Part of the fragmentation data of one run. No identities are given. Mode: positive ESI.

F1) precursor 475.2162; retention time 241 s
质荷比	相对强度
475.216	100
311.167	11
372.153	7
240.129	6
321.156	4

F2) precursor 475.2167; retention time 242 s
质荷比	相对强度
475.216	100
311.168	10
372.151	9
301.115	6
240.131	4

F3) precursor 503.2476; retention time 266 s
质荷比	相对强度
503.248	100
339.201	12
400.183	8
485.231	6
240.133	5

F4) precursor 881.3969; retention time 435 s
质荷比	相对强度
467.194	100
437.193	59
468.197	26
438.196	19
469.201	7

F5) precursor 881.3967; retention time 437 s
质荷比	相对强度
467.194	100
437.193	70
468.197	30
438.196	20
469.198	6
407.174	5

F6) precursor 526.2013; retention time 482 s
质荷比	相对强度
292.094	100
238.123	68
260.104	11
282.079	10
264.068	10
117.070	10
239.124	10
105.033	9
300.089	5

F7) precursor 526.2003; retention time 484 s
质荷比	相对强度
292.094	100
238.122	42
260.102	17
239.124	9
293.096	8
105.033	6
122.058	5
117.069	4

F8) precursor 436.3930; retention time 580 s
质荷比	相对强度
436.394	100
150.127	7
135.119	6

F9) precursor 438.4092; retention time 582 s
质荷比	相对强度
438.409	100
436.393	11
162.128	3
150.127	2

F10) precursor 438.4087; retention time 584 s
质荷比	相对强度
438.408	100
436.392	13
382.317	5
162.128	4
145.100	4
400.325	4
358.318	3
147.116	3
353.318	3
248.245	3
247.240	3
134.109	3
109.101	3
354.323	3

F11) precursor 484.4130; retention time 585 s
质荷比	相对强度
484.414	100
482.396	26
147.117	6
208.135	6
162.126	5
150.126	4
196.133	4

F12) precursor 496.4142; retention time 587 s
质荷比	相对强度
496.413	100
457.327	11
456.345	5
450.407	4

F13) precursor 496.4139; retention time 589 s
质荷比	相对强度
496.413	100
457.325	12
456.341	6
458.330	4
451.414	3

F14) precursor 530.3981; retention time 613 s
质荷比	相对强度
530.397	100
484.394	4

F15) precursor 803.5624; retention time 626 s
质荷比	相对强度
803.563	100
507.328	20
508.336	10
319.226	7
411.320	5

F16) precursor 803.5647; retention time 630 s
质荷比	相对强度
803.564	100
507.329	25
508.331	6
211.093	5
319.225	4
146.983	3
801.555	2
785.548	2
509.335	1
599.503	1
621.484	1

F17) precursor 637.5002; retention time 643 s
质荷比	相对强度
637.500	100
339.249	19
635.486	11
279.234	5
321.239	5
337.233	5

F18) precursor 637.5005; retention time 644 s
质荷比	相对强度
637.502	100
339.250	21
321.239	9
635.483	7
340.251	4
634.469	4

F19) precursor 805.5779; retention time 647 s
质荷比	相对强度
805.578	100
509.342	18
507.331	18
508.328	6
510.353	6
803.560	4
321.247	4
511.342	3
787.580	3

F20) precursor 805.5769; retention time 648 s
质荷比	相对强度
805.580	100
507.329	16
509.342	15
211.098	4
319.220	3
510.349	3

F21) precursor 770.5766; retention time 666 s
质荷比	相对强度
280.263	100
572.503	74
573.506	29
275.237	29
274.251	28
554.494	26
263.234	20
281.266	19
292.263	18
590.513	17
245.225	11
555.496	10
542.491	9
155.142	9

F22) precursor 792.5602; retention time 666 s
质荷比	相对强度
792.558	100
703.516	6
790.556	6
789.544	5

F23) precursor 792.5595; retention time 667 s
质荷比	相对强度
792.559	100
790.574	8
789.576	6
703.514	5

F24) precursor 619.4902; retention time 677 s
质荷比	相对强度
619.491	100
321.239	23
617.474	19
561.282	10
602.483	9
322.243	8
601.477	8
319.220	5

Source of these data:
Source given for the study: Homo sapiens
Acquired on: maXis
Preparation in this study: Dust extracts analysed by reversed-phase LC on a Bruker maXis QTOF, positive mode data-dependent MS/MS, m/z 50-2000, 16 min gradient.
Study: Mattress Dust
Repository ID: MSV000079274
